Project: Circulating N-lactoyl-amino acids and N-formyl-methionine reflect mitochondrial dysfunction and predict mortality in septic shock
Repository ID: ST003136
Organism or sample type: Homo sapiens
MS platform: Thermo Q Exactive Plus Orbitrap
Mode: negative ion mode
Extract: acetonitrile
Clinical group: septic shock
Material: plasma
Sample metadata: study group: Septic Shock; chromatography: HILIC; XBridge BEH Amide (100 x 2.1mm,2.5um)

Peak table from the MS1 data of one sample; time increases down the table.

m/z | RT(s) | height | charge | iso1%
213.017 | 234 | 3.9e5 | - | -
132.900 | 234 | 3.9e5 | - | -
158.021 | 234 | 3.4e5 | - | -
231.046 | 234 | 3.3e5 | - | -
115.015 | 234 | 3.3e5 | - | -
343.995 | 234 | 3.3e5 | - | -
294.994 | 234 | 3.2e5 | - | -
308.078 | 234 | 3.0e5 | - | -
307.119 | 234 | 2.9e5 | - | -
137.892 | 234 | 2.8e5 | - | -
305.044 | 234 | 2.7e5 | - | -
174.964 | 234 | 2.2e5 | - | -
219.037 | 234 | 2.0e5 | - | -
300.182 | 234 | 1.9e5 | - | -
222.968 | 234 | 1.8e5 | - | -
285.146 | 234 | 1.8e5 | - | -
195.906 | 234 | 1.7e5 | - | -
371.105 | 234 | 1.7e5 | - | -
214.997 | 234 | 1.5e5 | - | -
263.051 | 234 | 1.4e5 | - | -
215.015 | 234 | 1.3e5 | - | -
825.840 | 234 | 1.3e5 | - | -
159.845 | 234 | 1.2e5 | - | -
117.929 | 234 | 1.2e5 | - | -
161.842 | 234 | 1.2e5 | - | -
147.047 | 234 | 1.1e5 | - | -
128.999 | 234 | 1.1e5 | - | -
157.037 | 234 | 1.1e5 | - | -
251.945 | 234 | 1.0e5 | - | -
257.114 | 234 | 9.4e4 | - | -
275.036 | 234 | 8.5e4 | - | -
293.998 | 234 | 8.3e4 | - | -
277.978 | 234 | 8.2e4 | - | -
230.052 | 234 | 7.4e4 | - | -
316.890 | 234 | 7.1e4 | - | -
303.012 | 234 | 6.7e4 | - | -
173.057 | 234 | 6.6e4 | - | -
398.104 | 234 | 6.6e4 | - | -
236.953 | 234 | 6.5e4 | - | -
273.092 | 234 | 6.0e4 | - | -
216.993 | 234 | 5.7e4 | - | -
155.866 | 234 | 5.6e4 | - | -
173.968 | 234 | 5.3e4 | - | -
192.911 | 234 | 5.1e4 | - | -
114.031 | 234 | 5.0e4 | - | -
231.028 | 234 | 4.4e4 | - | -
241.145 | 235 | 9.4e5 | - | -
152.884 | 235 | 8.4e5 | - | -
150.887 | 235 | 8.3e5 | - | -
199.038 | 235 | 7.4e5 | - | -
225.113 | 235 | 6.8e5 | - | -
87.045 | 235 | 6.2e5 | - | -
210.843 | 235 | 6.1e5 | - | -
270.798 | 235 | 5.9e5 | - | -
251.129 | 235 | 4.9e5 | 1 | 13
276.978 | 235 | 4.2e5 | - | -
98.967 | 235 | 3.8e5 | - | -
173.004 | 235 | 3.6e5 | - | -
154.881 | 235 | 2.9e5 | - | -
212.840 | 235 | 2.9e5 | - | -
197.808 | 235 | 2.9e5 | - | -
201.035 | 235 | 2.8e5 | - | -
130.957 | 235 | 2.6e5 | - | -
195.811 | 235 | 2.2e5 | - | -
278.975 | 235 | 1.8e5 | - | -
157.028 | 235 | 1.7e5 | - | -
525.271 | 235 | 1.7e5 | - | -
169.834 | 235 | 1.6e5 | - | -
199.805 | 235 | 1.6e5 | - | -
167.837 | 235 | 1.5e5 | - | -
200.986 | 235 | 1.4e5 | - | -
186.077 | 235 | 1.3e5 | - | -
235.068 | 235 | 1.3e5 | - | -
226.817 | 235 | 1.2e5 | - | -
342.734 | 235 | 1.1e5 | - | -
275.982 | 235 | 1.0e5 | - | -
298.166 | 235 | 1.0e5 | - | -
329.153 | 235 | 9.3e4 | - | -
171.832 | 235 | 9.1e4 | - | -
168.858 | 235 | 8.9e4 | - | -
132.954 | 235 | 8.8e4 | - | -
166.861 | 235 | 8.6e4 | - | -
153.869 | 235 | 8.0e4 | - | -
228.814 | 235 | 7.8e4 | - | -
214.837 | 235 | 7.4e4 | - | -
442.677 | 235 | 7.4e4 | - | -
337.041 | 235 | 6.1e4 | - | -
130.996 | 235 | 5.9e4 | - | -
237.003 | 235 | 4.0e4 | - | -
201.802 | 235 | 4.0e4 | - | -
268.801 | 236 | 8.5e5 | - | -
201.054 | 236 | 7.7e5 | - | -
84.951 | 236 | 6.8e5 | - | -
266.804 | 236 | 5.4e5 | - | -
330.919 | 236 | 5.2e5 | 1 | 25
223.098 | 236 | 5.1e5 | - | -
208.845 | 236 | 4.3e5 | - | -
220.065 | 236 | 3.7e5 | - | -
225.063 | 236 | 2.9e5 | - | -
326.760 | 236 | 2.8e5 | - | -
